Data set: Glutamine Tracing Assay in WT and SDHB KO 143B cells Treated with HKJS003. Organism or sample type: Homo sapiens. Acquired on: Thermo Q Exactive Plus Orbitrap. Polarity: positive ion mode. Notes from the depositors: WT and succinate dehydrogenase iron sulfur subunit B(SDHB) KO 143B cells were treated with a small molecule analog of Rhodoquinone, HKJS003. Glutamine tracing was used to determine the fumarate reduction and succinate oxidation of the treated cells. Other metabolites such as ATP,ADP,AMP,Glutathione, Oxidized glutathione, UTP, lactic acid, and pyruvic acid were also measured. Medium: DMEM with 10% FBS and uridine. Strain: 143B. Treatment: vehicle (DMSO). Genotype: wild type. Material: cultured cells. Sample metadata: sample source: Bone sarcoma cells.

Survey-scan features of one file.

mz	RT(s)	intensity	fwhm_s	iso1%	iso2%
324.217	154	3.6e4	89	-	-
223.123	156	1.0e5	15	-	-
118.091	156	5.4e4	35	-	-
228.123	156	4.0e4	12	-	-
183.113	156	3.5e4	16	-	-
130.164	157	7.7e4	144	-	-
118.082	157	5.7e4	29	-	-
115.095	157	4.1e4	34	-	-
223.169	159	4.5e4	139	-	-
72.045	159	4.2e4	45	-	-
168.102	159	3.5e4	20	-	-
126.055	159	3.4e4	20	-	-
184.133	159	3.3e4	32	-	-
150.103	159	2.6e4	17	-	-
267.145	160	3.3e5	22	16	-
286.238	160	4.9e4	57	-	-
172.976	160	3.5e4	16	-	-
237.185	160	2.9e4	23	-	-
121.040	160	2.8e4	13	-	-
160.068	162	6.8e4	10	-	-
119.086	162	6.4e4	25	-	-
199.133	162	4.2e4	79	-	-
75.094	162	3.8e4	93	-	-
230.175	162	3.8e4	99	-	-
134.072	162	3.4e4	16	-	-
128.954	163	3.1e5	45	-	-
192.138	163	1.3e5	57	-	-
183.092	163	5.0e4	10	-	-
91.095	163	3.3e4	15	-	-
178.159	163	3.1e4	17	-	-
181.097	163	2.6e4	15	-	-
571.462	163	2.6e4	7	-	-
406.264	163	2.6e4	10	-	-
130.065	165	5.0e4	15	-	-
186.004	165	4.0e4	47	-	-
140.118	165	3.9e4	32	-	-
151.035	165	3.9e4	20	-	-
123.092	165	3.4e4	34	-	-
118.083	165	3.3e4	12	-	-
476.307	165	2.7e4	10	-	-
132.081	166	5.9e4	96	-	-
186.059	166	3.5e4	22	-	-
131.082	166	3.0e4	16	-	-
162.058	168	1.2e5	26	-	-
200.165	168	3.5e4	39	-	-
214.180	168	2.4e4	12	-	-
560.471	169	9.5e4	122	-	-
124.112	170	2.8e4	20	-	-
708.512	172	5.1e4	68	-	-
202.108	172	3.9e4	26	-	-
149.096	172	3.2e4	13	-	-
280.163	172	3.1e4	25	-	-
169.076	173	3.2e5	13	-	-
130.154	173	8.7e4	38	-	-
118.090	173	4.9e4	32	-	-
178.129	173	4.3e4	7	-	-
182.118	173	3.6e4	26	-	-
395.356	173	3.6e4	54	-	-
165.102	173	3.2e4	31	-	-
209.104	173	2.8e4	10	-	-
118.082	175	5.2e4	79	-	-
84.064	175	2.8e4	25	-	-
172.147	175	2.6e4	10	-	-
321.087	175	2.6e4	17	-	-
167.155	178	1.2e5	7	-	-
332.331	178	6.9e4	34	-	-
89.060	178	5.9e4	79	-	-
909.258	178	3.6e4	13	-	-
155.082	178	3.1e4	20	-	-
209.013	178	2.8e4	16	-	-
546.401	178	2.6e4	13	-	-
312.363	179	1.2e5	48	-	-
291.102	179	5.3e4	18	-	-
168.123	179	4.7e4	87	-	-
147.055	179	3.8e4	22	-	-
369.429	179	3.7e4	17	-	-
200.201	179	3.7e4	26	-	-
538.390	179	3.6e4	25	-	-
240.142	179	3.6e4	26	-	-
515.413	179	3.4e4	70	-	-
152.118	179	3.2e4	77	-	-
152.017	179	2.8e4	26	-	-
571.462	179	2.5e4	9	-	-
155.107	179	2.5e4	12	-	-
158.137	179	2.1e4	9	-	-
206.139	181	8.6e4	18	-	-
135.103	181	3.0e4	10	-	-
123.117	181	2.8e4	9	-	-
385.179	181	2.6e4	25	-	-
301.088	182	1.3e5	18	-	-
283.123	182	8.9e4	32	-	-
263.082	182	6.0e4	39	-	-
527.435	182	3.6e4	19	-	-
160.097	182	2.2e4	9	-	-
161.071	184	1.4e5	15	-	-
212.033	184	3.8e4	28	-	-
118.083	184	3.8e4	10	-	-
248.237	184	3.7e4	47	-	-
561.475	184	3.4e4	45	-	-
326.379	184	2.7e4	16	-	-
299.094	185	3.4e5	19	-	-
130.154	185	7.3e4	57	-	-
908.259	185	5.2e4	83	-	-
119.085	185	4.9e4	47	-	-
260.186	185	4.1e4	38	-	-
304.176	185	2.7e4	22	-	-
218.081	186	1.9e5	28	-	-
302.085	186	5.2e4	20	-	-
192.069	186	4.9e4	32	-	-
512.416	186	4.6e4	131	-	-
236.165	186	4.2e4	71	-	-
169.978	186	3.6e4	48	-	-
188.111	186	3.5e4	35	-	-
533.444	186	3.0e4	19	-	-
163.123	186	2.9e4	39	-	-
112.095	186	2.9e4	28	-	-
244.264	186	2.9e4	23	-	-
211.133	186	2.4e4	13	-	-
590.427	188	3.7e4	23	-	-
228.196	188	3.3e4	20	-	-
121.040	188	3.3e4	18	-	-
84.056	188	2.4e4	26	-	-
304.300	189	8.2e4	28	-	-
663.454	189	3.4e4	7	-	-
265.130	189	3.2e4	13	-	-
244.191	189	2.9e4	51	-	-
177.139	189	2.5e4	16	-	-
171.186	191	7.9e4	31	-	-
981.279	191	3.4e4	20	-	-
163.076	191	3.0e4	34	-	-
222.149	191	2.9e4	20	-	-
137.082	191	2.7e4	25	-	-
207.018	192	6.4e4	143	-	-
185.165	192	5.1e4	142	-	-
556.443	192	3.8e4	58	-	-
369.428	192	3.5e4	10	-	-
146.060	194	3.3e5	12	-	-
284.331	194	7.8e4	34	-	-
264.125	194	5.5e4	121	-	-
160.097	194	4.0e4	9	-	-
571.462	194	3.8e4	28	-	-
159.100	194	3.7e4	54	-	-
523.601	194	3.1e4	36	-	-
124.112	194	2.8e4	13	-	-
123.050	195	4.0e4	10	-	-
121.102	195	3.5e4	16	-	-
210.113	195	3.2e4	22	-	-
133.105	195	3.0e4	17	-	-
546.400	195	2.8e4	13	-	-
222.112	197	4.1e4	54	-	-
234.222	197	3.8e4	68	-	-
186.222	197	2.9e4	17	-	-
188.111	197	2.5e4	15	-	-
164.082	198	7.3e4	13	-	-
235.119	198	4.8e4	15	-	-
355.063	200	2.2e5	12	18	-
124.053	200	1.1e5	12	-	-
237.135	200	1.1e5	16	-	-
119.061	200	7.4e4	12	-	-
420.332	200	5.6e4	153	-	-
144.175	200	5.1e4	96	-	-
251.201	200	3.7e4	31	-	-
140.069	200	3.1e4	38	-	-
172.147	200	3.1e4	19	-	-
127.050	200	2.5e4	13	-	-
178.114	201	8.2e4	26	-	-
196.133	201	7.5e4	45	-	-
120.048	201	7.5e4	20	-	-
399.027	201	7.4e4	16	-	-
234.185	201	3.8e4	76	-	-
425.138	201	3.4e4	10	-	-
184.133	201	2.9e4	28	-	-
120.056	201	2.8e4	16	-	-
97.040	203	2.8e5	10	-	-
91.055	203	2.6e5	74	-	-
163.098	203	2.9e4	39	-	-
663.454	203	2.8e4	38	-	-
168.090	204	1.7e5	16	-	-
139.098	204	1.4e5	19	-	-
150.058	204	3.7e4	28	-	-
351.330	204	3.7e4	39	-	-
236.073	204	2.9e4	16	-	-
229.236	204	2.3e4	13	-	-
180.130	205	8.4e4	36	-	-
297.243	205	4.4e4	92	-	-
168.102	205	3.9e4	57	-	-
172.976	205	3.1e4	41	-	-
170.093	207	1.8e5	20	-	-
167.086	207	7.1e4	10	-	-
74.100	207	4.9e4	10	-	-
183.113	207	3.4e4	36	-	-
101.060	207	2.9e4	12	-	-
166.065	207	2.9e4	22	-	-
178.131	208	7.6e4	26	-	-
252.109	208	6.2e4	31	-	-
398.174	208	4.3e4	50	-	-
319.284	208	3.7e4	29	-	-
393.297	208	3.1e4	19	-	-
167.118	208	2.9e4	7	-	-
148.043	210	1.5e5	22	-	-
